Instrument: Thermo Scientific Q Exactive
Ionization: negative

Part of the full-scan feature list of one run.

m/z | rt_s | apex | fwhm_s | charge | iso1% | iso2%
77.969 | 271 | 3.1e4 | 68 | - | - | -
236.953 | 271 | 3.0e4 | 27 | - | - | -
300.968 | 271 | 2.4e4 | 28 | - | - | -
96.977 | 272 | 1.3e5 | 195 | - | - | -
221.066 | 272 | 2.8e4 | 2 | - | - | -
222.990 | 273 | 2.3e4 | 27 | - | - | -
145.051 | 273 | 1.9e4 | 7 | - | - | -
94.952 | 273 | 5.6e4 | 6 | - | - | -
406.167 | 273 | 2.8e4 | 15 | - | - | -
100.985 | 274 | 2.6e4 | 24 | - | - | -
180.926 | 274 | 2.2e4 | 31 | - | - | -
137.967 | 274 | 1.8e4 | 67 | - | - | -
159.009 | 275 | 6.2e4 | 41 | - | - | -
134.973 | 275 | 6.2e4 | 48 | - | - | -
320.047 | 275 | 2.4e4 | 40 | - | - | -
78.967 | 275 | 2.3e4 | 50 | - | - | -
155.947 | 275 | 2.1e4 | 58 | - | - | -
179.056 | 275 | 1.7e4 | 73 | - | - | -
310.046 | 275 | 3.7e4 | 12 | - | - | -
74.961 | 275 | 3.5e4 | 146 | - | - | -
182.988 | 275 | 2.6e4 | 42 | - | - | -
82.030 | 275 | 2.5e4 | 211 | - | - | -
202.999 | 275 | 2.2e4 | 36 | - | - | -
94.950 | 276 | 5.8e4 | 11 | - | - | -
118.975 | 276 | 3.3e4 | 16 | - | - | -
224.165 | 276 | 3.2e4 | 30 | - | - | -
101.006 | 276 | 2.9e4 | 62 | - | - | -
154.939 | 276 | 2.3e4 | 14 | - | - | -
178.983 | 276 | 2.1e4 | 31 | - | - | -
181.009 | 277 | 3.6e4 | 31 | - | - | -
96.985 | 278 | 3.3e4 | 68 | - | - | -
101.981 | 278 | 3.2e4 | 41 | - | - | -
140.986 | 278 | 2.0e4 | 164 | - | - | -
278.000 | 278 | 7.6e4 | 32 | - | - | -
326.110 | 278 | 2.4e4 | 84 | - | - | -
96.020 | 278 | 1.7e4 | 58 | - | - | -
95.010 | 279 | 5.9e4 | 16 | - | - | -
119.058 | 279 | 3.4e4 | 15 | - | - | -
155.063 | 279 | 2.3e4 | 42 | - | - | -
92.975 | 279 | 1.7e4 | 110 | - | - | -
198.991 | 279 | 1.7e4 | 39 | - | - | -
143.991 | 279 | 1.9e4 | 48 | - | - | -
138.987 | 279 | 1.6e4 | 53 | - | - | -
123.988 | 280 | 1.7e4 | 23 | - | - | -
145.050 | 280 | 1.8e4 | 2 | - | - | -
170.028 | 280 | 1.7e4 | 97 | - | - | -
93.020 | 281 | 3.4e4 | 73 | - | - | -
129.005 | 281 | 3.6e4 | 46 | - | - | -
151.061 | 282 | 1.5e4 | 27 | - | - | -
118.975 | 283 | 3.3e4 | 17 | - | - | -
154.940 | 283 | 2.3e4 | 33 | - | - | -
197.993 | 283 | 2.2e4 | 43 | - | - | -
140.964 | 283 | 1.8e4 | 7 | - | - | -
119.035 | 284 | 3.4e4 | 110 | - | - | -
254.961 | 284 | 2.6e4 | 47 | - | - | -
156.965 | 284 | 1.9e4 | 47 | - | - | -
135.045 | 284 | 6.9e4 | 4 | - | - | -
178.962 | 285 | 1.9e4 | 25 | - | - | -
143.021 | 285 | 1.5e4 | 61 | - | - | -
163.112 | 286 | 1.6e4 | 66 | - | - | -
120.987 | 286 | 2.2e4 | 49 | - | - | -
145.051 | 287 | 1.9e4 | 6 | - | - | -
135.045 | 287 | 6.8e4 | 2 | - | - | -
121.073 | 287 | 1.6e4 | 5 | - | - | -
145.050 | 290 | 1.9e4 | 13 | - | - | -
107.017 | 290 | 1.6e4 | 81 | - | - | -
87.003 | 292 | 1.6e4 | 89 | - | - | -
135.045 | 293 | 7.2e4 | 3 | - | - | -
223.020 | 294 | 1.8e4 | 66 | - | - | -
176.975 | 294 | 4.7e4 | 172 | - | - | -
94.952 | 294 | 4.0e4 | 10 | - | - | -
231.943 | 295 | 2.4e4 | 47 | - | - | -
95.010 | 295 | 5.0e4 | 16 | - | - | -
327.086 | 295 | 1.7e4 | 132 | - | - | -
135.045 | 296 | 7.2e4 | 2 | - | - | -
111.947 | 296 | 1.8e4 | 74 | - | - | -
125.950 | 297 | 2.0e4 | 71 | - | - | -
167.038 | 297 | 1.9e4 | 68 | - | - | -
95.011 | 297 | 2.9e4 | 2 | - | - | -
147.020 | 297 | 2.0e4 | 160 | - | - | -
221.066 | 300 | 2.0e4 | 9 | - | - | -
135.045 | 301 | 6.6e4 | 2 | - | - | -
145.051 | 301 | 1.8e4 | 8 | - | - | -
82.041 | 301 | 1.7e4 | 120 | - | - | -
147.023 | 302 | 2.3e4 | 10 | - | - | -
135.045 | 303 | 6.4e4 | 2 | - | - | -
94.951 | 303 | 4.4e4 | 6 | - | - | -
95.011 | 304 | 3.7e4 | 7 | - | - | -
97.029 | 304 | 1.6e4 | 56 | - | - | -
178.972 | 307 | 1.9e4 | 69 | - | - | -
336.062 | 307 | 1.7e4 | 90 | - | - | -
94.951 | 308 | 4.3e4 | 4 | - | - | -
118.975 | 308 | 2.7e4 | 24 | - | - | -
94.004 | 309 | 3.6e4 | 132 | - | - | -
197.097 | 311 | 2.7e4 | 192 | - | - | -
118.976 | 311 | 2.2e4 | 3 | - | - | -
94.952 | 311 | 3.7e4 | 3 | - | - | -
120.988 | 311 | 1.8e4 | 3 | - | - | -
146.910 | 311 | 1.7e4 | 3 | - | - | -
145.050 | 312 | 1.9e4 | 14 | - | - | -
